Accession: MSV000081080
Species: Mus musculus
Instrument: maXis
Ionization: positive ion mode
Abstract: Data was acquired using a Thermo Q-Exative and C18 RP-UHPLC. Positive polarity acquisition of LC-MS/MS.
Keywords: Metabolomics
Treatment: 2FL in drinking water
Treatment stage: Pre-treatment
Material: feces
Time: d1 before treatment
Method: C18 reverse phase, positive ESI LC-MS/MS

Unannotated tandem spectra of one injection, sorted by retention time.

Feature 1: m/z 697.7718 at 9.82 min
99.0750:1 108.0804:1 115.0708:1 117.0876:2 133.0809:2 175.1282:1 361.2060:1 389.2337:1 395.7399:1 410.2441:1 419.2440:1 424.2537:1 433.2603:1 439.2596:2 446.2697:1 468.2771:1 468.7799:2 477.2903:1 524.2847:1 535.3294:1 563.3558:1 649.0721:2 653.3953:1 695.0850:1 695.4310:1 695.7646:1 697.7721:100

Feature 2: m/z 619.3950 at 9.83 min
87.0387:3 99.0757:3 108.0827:4 115.0712:3 117.0861:4 175.1260:2 233.1635:2 289.9303:2 313.1892:2 331.9378:2 389.2360:4 393.9582:3 395.2351:2 405.2341:2 415.9596:2 447.2762:5 448.2757:2 475.9738:2 477.9707:6 505.3110:2 539.9864:6 540.9906:2 557.9982:2 617.3755:2 617.4060:2 619.3914:100

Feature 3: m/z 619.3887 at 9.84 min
108.0798:1 117.0857:2 175.1232:2 255.1438:1 313.1829:2 331.9373:1 347.1850:1 366.2171:1 389.2303:4 393.9507:1 395.2349:1 409.2480:1 413.9613:1 419.2473:2 438.2723:1 447.2721:3 463.2679:1 467.2859:2 477.2820:1 477.9735:1 505.3106:2 535.3180:1 539.9830:4 563.3517:2 616.8806:2 619.3884:100

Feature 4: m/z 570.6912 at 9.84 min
99.0738:1 197.1118:1 327.2016:1 331.1943:1 342.1916:1 371.2260:2 380.2238:2 389.2311:2 409.2449:2 429.2602:2 438.2660:1 447.2751:2 467.2830:1 504.3090:1 505.3079:2 525.3236:2 563.3516:2 570.6917:100

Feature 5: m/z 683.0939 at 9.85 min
89.0546:1 99.0758:1 115.0705:1 117.0865:2 133.0779:2 172.1025:1 175.1254:2 313.1847:1 359.2088:2 366.2141:2 389.2358:2 395.2393:1 405.2270:2 421.2197:1 424.2561:1 446.2622:1 446.7632:1 447.2698:2 449.2585:2 463.2687:2 490.2876:1 505.3154:2 535.3187:2 609.3544:1 634.0674:2 634.7334:2 635.0720:2 637.3823:1 679.4158:1 680.0760:2 680.3951:1 683.0923:100

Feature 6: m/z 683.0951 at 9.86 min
108.0813:1 115.0712:1 117.0858:1 133.0821:1 157.1140:1 175.1236:1 305.1438:1 313.1852:1 389.2339:2 403.2301:1 405.2280:1 410.7372:1 417.2442:1 421.2232:1 429.2635:1 431.2542:1 446.2643:1 463.2690:1 467.2805:1 475.2858:1 505.3112:1 548.3299:1 551.3170:1 563.3477:1 595.3410:1 634.0604:1 679.6728:1 681.4188:2 683.0948:100

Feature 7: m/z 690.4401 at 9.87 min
175.1251:62 177.1044:46 186.1168:44 305.1426:66 313.1829:55 331.1940:49 351.2068:47 363.1853:64 367.2039:42 371.2267:47 380.2327:48 389.2340:55 396.2232:100 396.7253:51 421.2259:42 425.2430:91 425.7477:64 433.2549:46 438.2665:53 447.2740:76 453.2732:41 454.2637:76 454.7639:41 461.2678:48 467.2858:42 483.2783:72 489.2964:42 505.3109:77 512.3002:58 537.2990:41 563.3495:44 577.3521:46 687.4127:54 687.7463:44 688.0883:58 688.4138:41

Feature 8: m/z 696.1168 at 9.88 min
117.0868:53 133.0792:52 175.1290:58 186.1156:32 305.1461:30 313.1847:58 331.1977:37 351.2110:36 371.2195:35 380.2282:41 389.2392:61 396.2237:32 396.7224:34 425.2413:45 425.7447:44 447.2728:58 505.3099:66 541.3229:30 563.3494:54 621.3932:52 653.3796:33 679.4318:47 680.4333:34 692.4223:100 692.7601:97 693.0912:87 693.4283:71 694.4218:32

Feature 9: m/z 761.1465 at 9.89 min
87.0422:2 115.0719:3 117.0867:3 374.2112:1 381.2242:1 395.2296:2 405.2277:2 410.2423:1 421.2209:1 425.2448:2 432.2559:1 446.2753:1 447.2679:2 453.7664:1 461.2777:2 476.2865:1 477.2817:1 490.7905:1 505.3064:1 507.3032:2 535.3261:1 547.3197:2 570.3450:1 637.3912:1 706.7712:2 707.1084:1 707.4420:1 712.1177:1 712.4492:3 712.7849:2 713.1116:1 753.4633:1 758.4606:1 759.4516:1 761.1468:100

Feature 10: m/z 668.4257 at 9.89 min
108.0828:2 115.0704:1 117.0858:3 157.1173:2 175.1270:1 331.1990:1 333.1815:1 337.1920:1 344.2027:1 361.2102:1 366.2133:2 375.2215:1 381.2211:1 389.2388:1 395.2397:1 409.2536:1 410.2454:1 417.2499:2 419.2491:1 433.2643:1 435.2425:2 439.2558:1 447.2740:2 460.7833:1 477.2854:1 493.2893:1 551.3234:1 563.3532:2 593.3675:1 619.3937:1 621.3976:2 643.3967:1 651.4049:2 668.4244:100

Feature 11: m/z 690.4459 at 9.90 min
115.0717:47 117.0859:89 133.0827:50 144.0714:40 173.0923:47 175.1275:44 305.1475:41 338.1888:66 351.2154:39 363.1861:65 367.2050:86 380.2325:73 389.2380:100 396.2236:47 409.2537:39 421.2261:40 425.2480:65 425.7461:40 438.2721:45 447.2746:81 453.2627:50 454.2673:49 483.7890:50 505.3173:77 512.3084:72 537.3057:49 541.3261:67 570.3439:42 621.3956:40 653.3834:39 668.0934:67 668.4239:77 668.7614:72 679.4374:43 688.0853:52 688.4274:42

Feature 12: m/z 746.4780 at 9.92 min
87.0419:1 117.0868:2 133.0850:1 363.1856:1 403.2366:1 410.2452:1 424.2599:1 432.2642:1 449.2611:1 461.2741:1 463.2804:1 475.2976:1 482.2984:1 483.2862:1 483.7961:1 510.3026:1 511.3150:1 579.3569:1 591.3816:1 593.3635:2 651.4085:2 667.4070:1 682.4089:1 692.1015:1 692.4333:1 692.7578:1 697.4388:3 697.7765:2 698.1129:3 699.4498:1 709.4572:1 743.5013:1 746.4789:100

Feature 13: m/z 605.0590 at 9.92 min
117.0888:1 313.1915:1 373.2239:1 373.7248:1 389.2380:1 390.2383:1 431.2688:1 433.2687:1 438.2791:2 447.2816:3 460.2871:1 489.3063:2 491.3058:2 496.3154:1 505.3240:1 549.3505:1 563.3625:2 576.3555:1 602.9578:1 603.3990:1 605.0587:100

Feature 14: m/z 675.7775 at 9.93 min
117.0880:76 151.0801:51 175.1286:80 233.1700:68 313.1901:40 319.1653:87 371.2302:80 374.2174:42 377.2049:42 380.2341:59 389.2427:100 403.2371:70 403.7417:41 409.2519:78 409.7552:39 410.2498:39 432.2580:69 432.7599:43 435.2436:54 438.2751:43 447.2803:97 461.2822:82 467.2947:66 490.2996:75 490.8015:71 493.2853:40 505.3220:82 506.3224:43 519.3156:68 548.3362:39 551.3245:41 563.3598:62 577.8615:57 621.3994:47 653.7497:48 673.4247:55

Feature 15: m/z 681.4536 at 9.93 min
117.0889:38 133.0821:21 175.1283:21 233.1695:21 313.1891:22 331.1996:24 371.2270:21 374.2189:21 377.2057:19 380.2394:20 389.2414:51 432.2591:26 435.2452:24 438.2755:28 447.2821:46 461.2763:44 461.7754:25 467.2921:25 490.2949:25 505.3212:37 563.3665:35 621.3951:31 667.4054:42 677.7581:85 678.0928:100 678.4284:89 678.7648:32 679.0992:19 679.4415:34

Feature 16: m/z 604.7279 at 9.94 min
108.0871:1 117.0874:1 233.1684:1 299.1734:1 313.1909:1 322.2014:1 331.2061:1 371.2333:1 373.2326:1 375.2307:1 380.2365:2 389.2438:2 402.2539:1 433.2690:2 447.2841:2 460.2931:1 460.7892:1 489.3054:1 505.3236:2 547.3510:1 563.3656:1 602.1346:1 604.7280:100

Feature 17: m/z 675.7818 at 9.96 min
117.0888:66 133.0834:64 175.1292:50 186.1209:45 233.1691:43 313.1907:58 345.2019:40 351.2169:37 377.2073:36 389.2434:72 402.2285:34 403.2394:60 409.2593:35 432.2597:100 435.2474:44 438.2745:52 447.2853:69 460.7836:35 461.2786:63 467.2933:37 490.3017:37 490.8047:54 493.2859:40 503.3052:33 505.3253:40 519.3261:35 519.8245:37 549.3356:37 563.3618:42 606.3815:47 621.4013:50 653.4221:75 653.7576:99 654.0935:92 658.0947:34 673.7644:34

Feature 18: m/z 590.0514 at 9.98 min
116.0753:1 117.0880:2 157.0986:1 255.1482:1 313.1920:1 331.2029:1 351.2183:2 375.2244:1 380.2357:1 389.2425:3 429.2746:1 438.2776:1 447.2822:4 448.2818:1 467.7916:1 487.3157:1 505.3255:2 506.3239:1 563.3605:2 587.3629:1 587.6185:1 588.3905:1 590.0516:100

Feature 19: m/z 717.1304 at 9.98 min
117.0864:1 133.0826:2 172.1099:1 175.1287:1 347.1939:1 388.2337:1 405.2355:1 419.2476:1 424.2616:1 446.2686:1 461.2695:1 463.2757:1 468.2825:2 477.2917:2 497.3051:1 526.3311:1 621.4169:1 638.7449:1 668.0984:2 668.4302:3 668.7638:3 681.4142:1 698.4414:1 713.4667:1 714.4400:1 714.7878:1 715.4415:1 717.1303:100

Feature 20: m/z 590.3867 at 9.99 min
117.0875:2 233.1731:1 271.1471:1 313.1918:2 331.2016:2 351.2125:1 371.2279:2 380.2359:1 389.2412:3 409.2552:2 429.2652:1 438.2768:2 447.2840:3 448.2876:1 467.8036:1 487.3168:1 496.3174:1 505.3202:2 563.3634:2 564.3665:2 585.3872:1 587.4144:1 590.3876:100

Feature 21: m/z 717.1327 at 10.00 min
117.0901:2 133.0831:1 177.1103:1 233.1696:1 333.1801:1 377.2059:1 388.2303:1 389.2426:1 391.2213:2 403.2406:1 410.2467:1 424.2611:1 433.2683:1 446.2741:1 468.7916:1 475.2998:1 491.3064:1 512.3153:1 533.3187:1 535.3403:1 579.3609:1 653.7410:1 668.0969:1 668.4307:1 668.7654:2 679.4449:1 682.6738:1 695.4365:1 697.4277:1 709.4515:1 713.4517:1 717.1314:100

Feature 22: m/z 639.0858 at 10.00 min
108.0842:1 115.0707:1 117.0862:1 133.0831:1 175.1276:1 313.1914:1 331.2038:1 347.1968:1 361.2151:1 366.2206:1 371.2294:1 380.2416:1 389.2393:1 390.2491:1 405.2405:2 409.2545:1 419.2523:1 424.2654:1 429.2701:1 447.2794:3 467.3029:2 505.3230:3 563.3635:2 621.4027:2 635.6428:1 637.4071:1 639.0849:100

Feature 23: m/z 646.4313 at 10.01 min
117.0893:37 133.0825:32 175.1301:39 186.1213:37 233.1704:28 313.1913:39 331.2025:31 347.1982:36 359.2131:49 366.2219:32 371.2329:32 375.2259:32 380.2385:38 387.2295:32 388.2345:86 388.7417:31 389.2419:85 405.2375:38 409.2531:48 417.2587:65 424.7719:29 438.2774:55 438.7802:31 446.2752:100 446.7784:33 447.2822:87 463.2760:33 467.2957:51 482.2982:31 504.3154:30 505.3224:48 521.3191:30 532.3235:28 533.8417:35 579.3632:40 621.4031:40

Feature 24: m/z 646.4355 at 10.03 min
108.0826:33 115.0716:29 117.0903:66 133.0833:33 175.1312:57 215.1401:36 313.1941:53 347.2016:35 351.2237:29 359.2183:27 371.2374:29 380.2376:53 380.7449:27 387.2300:27 388.2368:57 389.2427:100 405.2391:48 406.2421:27 409.2637:65 417.2569:44 417.7584:31 438.2812:51 446.2766:36 446.7798:47 447.2873:65 463.2824:37 467.3037:28 467.7990:41 475.3000:49 475.7974:36 496.3236:38 504.8151:30 505.3240:34 562.3534:32 563.3633:54 621.4072:35

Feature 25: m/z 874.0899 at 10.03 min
186.1205:2 226.9498:2 233.1728:2 255.1539:1 331.2036:2 389.2440:3 390.2489:1 447.2843:3 448.2957:2 505.3268:3 563.3669:1 621.4050:2 653.4122:1 679.4492:2 680.4974:1 716.7949:2 728.1092:1 731.7930:1 737.4902:2 738.4891:1 780.1767:2 780.5043:2 781.1852:1 824.8760:1 826.5325:1 870.2982:1 872.5818:4 874.0925:100

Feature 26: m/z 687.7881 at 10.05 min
99.0779:1 108.0855:3 115.0747:3 117.0890:2 175.1280:2 186.1224:1 233.1729:2 333.1747:1 337.2061:1 366.2239:1 386.2384:1 419.2581:3 439.7584:1 446.7784:1 447.2993:1 453.2838:1 477.2913:2 505.3286:1 511.8250:1 521.3259:2 535.3328:2 545.3639:1 563.3668:1 598.3842:1 609.3836:1 624.3962:2 638.7525:2 639.0904:2 639.4214:2 668.4275:1 685.0966:1 685.4427:2 686.1237:1 687.7864:100

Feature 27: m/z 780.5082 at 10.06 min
99.0770:2 117.0892:2 133.0843:1 175.1312:1 359.2155:1 391.2274:1 405.2401:1 409.2683:2 419.2567:1 439.2666:1 444.2890:1 454.7749:1 461.2875:2 482.3036:1 497.3069:1 507.3117:2 702.4752:1 709.4662:1 717.1497:1 726.1323:2 731.4727:4 731.8080:6 732.1426:5 732.4794:3 732.8138:2 733.4711:1 761.1767:1 767.5059:1 777.1449:1 777.5051:1 778.5173:1 780.5099:100

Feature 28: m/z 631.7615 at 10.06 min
117.0894:100 175.1314:61 313.1935:34 342.2121:33 351.2195:47 361.2157:36 366.2249:37 380.2362:38 386.2407:33 389.2461:82 390.2494:29 395.2489:49 395.7468:31 402.2531:30 409.2622:47 419.2556:71 424.2672:63 424.7662:38 429.2743:30 431.2714:28 433.2715:37 438.2763:30 438.7880:32 447.2868:40 452.7817:29 453.2857:68 467.3001:38 482.3054:46 482.8084:37 487.3179:29 505.3305:41 511.3280:34 563.3676:39 569.3658:30 593.3832:35 621.4083:30

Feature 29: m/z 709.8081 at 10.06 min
117.0899:85 133.0827:38 173.0955:64 305.1525:35 338.1945:42 351.2214:43 363.1952:58 374.2186:34 380.2413:34 389.2439:74 409.2593:56 421.2339:34 425.2537:46 425.7614:38 429.2746:33 432.2661:34 433.2713:36 447.2853:100 454.2763:59 454.7766:31 467.2975:41 483.2985:62 505.3277:49 512.3176:54 512.8146:40 541.3358:31 570.3613:44 621.4083:34 653.4193:47 679.4471:36 687.4535:76 687.7843:66 688.1205:32 707.1164:49 707.4517:47 708.1180:43

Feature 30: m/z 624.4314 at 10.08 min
108.0871:1 117.0934:1 157.1243:1 331.2159:1 344.2243:1 371.2443:2 373.2404:2 375.2383:2 389.2592:3 393.9762:1 409.2725:2 433.2827:2 447.2982:2 467.3130:2 477.9934:2 489.3247:1 491.3235:2 505.3439:2 540.0117:4 558.0271:2 563.3848:2 621.4254:2 622.0386:27 622.1436:1 624.4307:100

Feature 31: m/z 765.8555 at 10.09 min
117.0914:2 215.1660:1 305.1559:1 367.7256:2 374.2386:1 396.2525:1 410.2660:1 432.2838:2 439.2838:1 449.2748:1 453.2951:1 461.2950:1 468.2991:1 483.3159:1 504.8326:1 505.3185:1 535.3405:1 540.8743:1 591.3883:1 592.4006:1 635.4351:1 681.4479:1 702.1382:3 702.4673:2 711.4809:3 711.8071:2 712.1374:1 716.8245:2 717.1567:3 717.4871:4 717.8190:1 718.1529:1 763.1599:2 765.8541:100

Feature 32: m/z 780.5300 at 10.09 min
101.0958:1 115.0793:2 117.0926:2 166.0919:2 175.1361:2 217.1279:1 349.1852:1 395.2517:2 396.7457:2 431.2848:2 433.2738:2 438.2895:1 460.2946:2 511.3291:2 534.3518:2 549.3578:1 563.3784:1 579.3834:1 614.3967:2 621.4359:1 639.4034:1 687.4532:1 726.8385:1 731.4868:2 731.8352:2 732.1586:2 732.5023:2 736.8369:2 737.5056:1 741.4660:1 765.5504:1 777.5532:2 778.0374:2 778.5469:1 780.5312:100

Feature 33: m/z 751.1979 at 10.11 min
117.0947:1 175.1400:2 345.2194:1 347.2146:2 372.2413:2 374.2429:2 395.2705:2 396.2712:1 403.2614:1 424.2912:1 432.2883:1 435.2713:1 439.7868:2 446.2993:1 460.3158:1 461.8094:1 468.3187:2 490.3287:1 497.3400:1 521.3449:1 593.4084:1 651.4518:2 687.4852:1 687.8094:1 696.8254:2 702.1628:4 702.4973:6 702.8307:5 703.1678:3 703.4969:2 704.4764:2 731.5026:2 748.4941:2 748.8472:1 749.5532:2 751.1969:100

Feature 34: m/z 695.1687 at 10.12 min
89.0626:30 151.0889:39 175.1390:43 313.2088:47 319.1878:35 331.2255:30 374.2395:83 374.7432:29 377.2277:46 380.2625:33 389.2643:57 403.2638:51 403.7656:45 409.2766:50 432.7863:35 435.2771:39 439.2940:32 447.3083:49 461.3078:78 461.8060:39 490.3316:68 490.8271:34 496.3494:42 505.3534:30 519.3481:52 563.3939:32 609.4095:32 621.4445:52 635.9361:34 667.4510:36 672.8148:53 673.1466:100 673.4780:48 673.8112:53 692.4837:29 693.4748:30

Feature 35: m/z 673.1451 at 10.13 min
99.0828:1 108.0896:1 117.0950:2 157.1281:1 175.1400:1 371.2543:1 375.2479:1 388.2563:1 389.2668:1 402.2741:1 409.2806:1 417.2805:1 417.7817:1 446.3029:1 447.3069:2 453.3145:1 460.3160:1 475.3248:1 504.3416:1 505.3514:2 518.3545:1 533.3623:1 549.3811:1 563.3963:1 621.4398:1 637.4386:1 671.4556:1 673.1454:100

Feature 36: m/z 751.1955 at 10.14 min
175.1367:1 186.1298:1 197.1261:1 361.2331:1 405.2580:1 453.3004:1 461.3045:1 468.3051:1 483.3211:1 497.3345:2 579.3929:1 593.4047:2 621.4269:1 623.4158:1 658.4763:1 673.1339:1 697.1459:1 702.1573:2 702.4983:4 702.8299:2 703.1672:2 704.4778:1 709.4907:1 739.5163:1 747.1760:1 748.8331:1 751.1957:100

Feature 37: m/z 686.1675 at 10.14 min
117.0939:59 175.1374:47 333.2019:38 352.2297:38 380.2575:32 381.2501:45 389.2658:45 391.2459:45 409.2770:61 410.2710:38 438.3027:40 439.2951:39 439.7945:45 447.3097:65 468.3130:77 468.8203:39 496.3447:31 497.3365:75 505.3536:80 506.3566:30 526.3555:49 563.3961:54 621.4395:36 679.4874:62 680.4925:32 681.4654:47 682.4762:72 682.8093:82 683.1434:100 683.4738:54

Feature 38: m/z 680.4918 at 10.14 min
133.0912:36 175.1395:45 177.1196:39 186.1311:40 233.1820:36 313.2100:51 333.2005:60 351.2373:36 352.2286:50 380.2589:68 381.2505:51 389.2663:94 391.2430:49 400.2744:35 409.2782:73 410.2731:61 410.7724:36 438.3045:76 439.2929:76 447.3081:90 449.2870:48 467.3228:72 467.8250:54 468.3169:100 475.3209:42 496.3444:39 497.3364:76 497.8393:38 505.3502:82 507.3341:40 526.3577:54 549.3828:42 563.3963:53 623.4219:40 624.1088:53 624.4390:51

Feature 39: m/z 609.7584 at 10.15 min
87.0486:1 117.0943:1 233.1771:1 255.1591:1 331.2130:1 371.2456:1 380.2525:1 389.2585:2 390.2608:1 409.2731:2 437.2908:1 438.2972:1 438.7926:1 439.2961:1 445.2842:1 447.3005:3 467.3106:1 503.3303:1 505.3469:2 506.3462:1 545.3746:1 554.3824:1 563.3854:2 564.3970:1 574.8848:1 609.7584:100

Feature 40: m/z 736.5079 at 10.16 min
117.0930:1 175.1370:1 191.1329:1 348.2183:1 381.2418:1 388.2484:1 389.2575:1 391.2374:1 405.2593:1 419.2742:1 439.2870:1 439.7905:1 446.2940:1 453.2942:1 461.2959:1 482.3055:1 482.8172:1 483.3229:1 497.8289:1 504.3345:1 526.3470:1 526.8520:1 533.3538:1 579.3806:1 682.1357:1 682.4654:1 687.4724:3 687.8102:3 688.1379:4 688.4748:2 688.8079:1 709.4896:1 717.1619:1 733.5021:1 736.5079:100
